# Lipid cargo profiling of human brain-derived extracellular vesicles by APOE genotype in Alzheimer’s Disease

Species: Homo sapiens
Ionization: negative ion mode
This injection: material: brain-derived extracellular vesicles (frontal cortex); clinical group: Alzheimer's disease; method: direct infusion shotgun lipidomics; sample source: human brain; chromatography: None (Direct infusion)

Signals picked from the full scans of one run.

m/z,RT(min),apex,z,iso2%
758.491,2.42,4.0e4,-,-
878.933,2.42,4.0e4,-,-
626.529,2.43,9.4e4,-,-
720.940,2.43,4.7e4,-,-
887.612,2.48,1.0e5,-,-
601.499,2.48,1.0e5,-,-
686.604,2.48,7.7e4,-,-
728.011,2.48,7.7e4,-,-
859.533,2.48,7.4e4,-,-
754.538,2.48,7.4e4,-,-
769.571,2.48,7.0e4,-,-
850.523,2.48,6.3e4,-,-
873.679,2.48,6.2e4,-,-
788.976,2.48,6.1e4,-,-
854.521,2.48,5.7e4,-,-
790.940,2.48,5.4e4,-,-
714.501,2.48,5.4e4,-,-
971.945,2.48,5.4e4,-,-
736.487,2.48,5.2e4,-,-
732.482,2.48,5.1e4,-,-
893.537,2.48,4.5e4,-,-
779.521,2.48,4.5e4,-,-
850.636,2.48,4.4e4,-,-
570.466,2.48,4.2e4,-,-
729.563,2.48,3.9e4,-,-
877.940,2.49,3.6e4,-,-
675.941,2.51,4.0e4,-,-
561.108,2.51,2.4e4,-,-
802.520,2.52,1.2e5,-,-
759.538,2.52,1.2e5,-,-
780.517,2.52,1.2e5,-,-
876.624,2.52,1.2e5,-,-
797.566,2.52,1.2e5,-,-
785.554,2.52,1.2e5,-,-
558.333,2.52,1.1e5,-,-
862.554,2.52,1.1e5,-,-
699.497,2.52,1.1e5,-,-
856.537,2.52,1.0e5,-,-
806.533,2.52,1.0e5,-,-
876.670,2.52,1.0e5,-,-
806.547,2.52,9.7e4,-,-
847.552,2.52,9.5e4,-,-
842.593,2.52,9.3e4,-,-
737.997,2.52,8.9e4,-,-
556.317,2.52,8.7e4,-,-
745.503,2.52,7.9e4,-,-
823.531,2.52,7.9e4,-,-
582.284,2.52,7.0e4,-,-
827.521,2.52,6.0e4,-,-
862.608,2.52,5.8e4,-,-
937.942,2.52,5.5e4,-,-
763.570,2.52,5.5e4,-,-
842.952,2.52,5.5e4,-,-
804.541,2.52,5.4e4,-,-
820.951,2.52,5.0e4,-,-
644.960,2.52,4.9e4,-,-
900.527,2.52,4.7e4,-,-
890.934,2.52,4.5e4,-,-
772.551,2.52,4.5e4,-,-
742.958,2.52,4.3e4,-,-
601.460,2.52,4.3e4,-,-
594.341,2.52,4.2e4,-,-
736.952,2.52,4.2e4,-,-
710.973,2.52,4.2e4,-,-
667.944,2.52,3.9e4,-,-
594.964,2.52,3.7e4,-,-
574.957,2.52,3.6e4,-,-
808.951,2.52,3.6e4,-,-
886.608,2.53,1.3e5,-,-
840.576,2.53,1.2e5,-,-
833.519,2.53,1.1e5,-,-
668.576,2.53,5.3e4,-,-
826.558,2.53,5.1e4,-,-
627.532,2.53,4.8e4,-,-
700.940,2.53,4.6e4,-,-
908.945,2.53,4.4e4,-,-
670.943,2.53,3.4e4,-,-
888.938,2.56,3.3e4,-,-
624.954,2.57,3.7e4,-,-
861.946,2.57,3.4e4,-,-
804.938,2.58,4.1e4,-,-
638.953,2.58,3.0e4,-,-
690.946,2.58,2.4e4,-,-
726.964,2.59,2.3e4,-,-
775.533,2.60,1.2e5,-,-
619.416,2.60,1.1e5,-,-
685.610,2.60,1.0e5,-,-
877.674,2.60,1.0e5,-,-
875.659,2.60,1.0e5,-,-
738.504,2.60,9.9e4,-,-
914.640,2.60,9.4e4,-,-
657.579,2.60,9.3e4,-,-
872.675,2.60,9.2e4,-,-
850.647,2.60,8.9e4,1,-
792.554,2.60,8.8e4,-,-
765.553,2.60,8.2e4,-,-
737.494,2.60,7.5e4,-,-
835.647,2.60,7.4e4,-,-
877.629,2.60,7.3e4,-,-
914.585,2.60,6.8e4,-,-
